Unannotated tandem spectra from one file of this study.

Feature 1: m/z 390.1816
No. | Product m/z | I
1 | 390.1816 | 100

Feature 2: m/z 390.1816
No. | Product m/z | I
1 | 103.0542 | 15
2 | 109.0394 | 29
3 | 115.0542 | 9
4 | 120.0680 | 12
5 | 127.0571 | 8
6 | 128.0614 | 8
7 | 129.0700 | 23
8 | 131.0494 | 17
9 | 138.1025 | 30
10 | 138.1111 | 9
11 | 177.0907 | 9
12 | 186.0920 | 10
13 | 190.0969 | 8
14 | 196.0999 | 11
15 | 211.1235 | 33
16 | 225.1018 | 14
17 | 250.1330 | 9
18 | 268.1450 | 100
